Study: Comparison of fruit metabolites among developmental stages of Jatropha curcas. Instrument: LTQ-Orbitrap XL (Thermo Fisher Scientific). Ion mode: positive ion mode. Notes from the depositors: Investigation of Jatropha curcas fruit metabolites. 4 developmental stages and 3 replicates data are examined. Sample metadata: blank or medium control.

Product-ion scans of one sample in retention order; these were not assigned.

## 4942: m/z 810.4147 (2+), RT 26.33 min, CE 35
#1 666.0862 / 14
#2 679.8164 / 25
#3 680.5165 / 28
#4 722.6263 / 12
#5 736.5776 / 100
#6 737.5044 / 21
#7 788.0724 / 15
#8 801.7916 / 15
#9 1164.4729 / 19
#10 1165.4841 / 11

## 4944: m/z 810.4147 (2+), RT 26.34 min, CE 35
#1 680.0820 / 53
#2 681.0052 / 10
#3 722.6310 / 12
#4 736.6329 / 100
#5 737.4785 / 20
#6 788.6140 / 11
#7 801.8397 / 41
#8 802.4943 / 23
#9 1164.4779 / 19
#10 1165.5972 / 15

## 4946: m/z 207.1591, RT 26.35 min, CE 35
#1 89.1072 / 30
#2 133.0563 / 56
#3 145.0549 / 34
#4 151.0642 / 100

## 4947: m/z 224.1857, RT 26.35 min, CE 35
#1 207.0914 / 100

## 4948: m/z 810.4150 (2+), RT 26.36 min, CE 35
#1 666.1416 / 28
#2 679.7938 / 56
#3 680.6304 / 52
#4 723.1039 / 15
#5 736.3305 / 100
#6 737.0635 / 83
#7 787.8475 / 17
#8 801.6755 / 21
#9 1164.4683 / 30
#10 1165.4934 / 18

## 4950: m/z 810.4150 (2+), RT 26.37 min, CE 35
#1 666.5446 / 10
#2 680.0960 / 55
#3 680.9249 / 10
#4 736.6678 / 100
#5 737.5234 / 16
#6 788.2275 / 16
#7 801.8176 / 40
#8 802.5599 / 29
#9 1164.4800 / 18
#10 1165.4900 / 17

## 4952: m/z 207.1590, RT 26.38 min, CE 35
#1 133.0579 / 57
#2 145.0395 / 34
#3 151.0536 / 100

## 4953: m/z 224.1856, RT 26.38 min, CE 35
#1 207.0582 / 100

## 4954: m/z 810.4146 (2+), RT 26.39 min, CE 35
#1 680.0447 / 42
#2 681.0901 / 9
#3 722.5770 / 12
#4 736.1076 / 8
#5 736.7969 / 100
#6 788.6052 / 9
#7 801.7292 / 11
#8 1164.4581 / 16
#9 1165.4308 / 8
#10 1221.5565 / 7

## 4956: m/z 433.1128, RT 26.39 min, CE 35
#1 329.1714 / 9
#2 353.1182 / 5
#3 397.1004 / 74
#4 415.1304 / 100

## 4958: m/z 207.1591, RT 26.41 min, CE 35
#1 89.0890 / 30
#2 133.0527 / 55
#3 145.0564 / 34
#4 150.9852 / 100

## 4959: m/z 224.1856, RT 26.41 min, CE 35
#1 207.0928 / 100
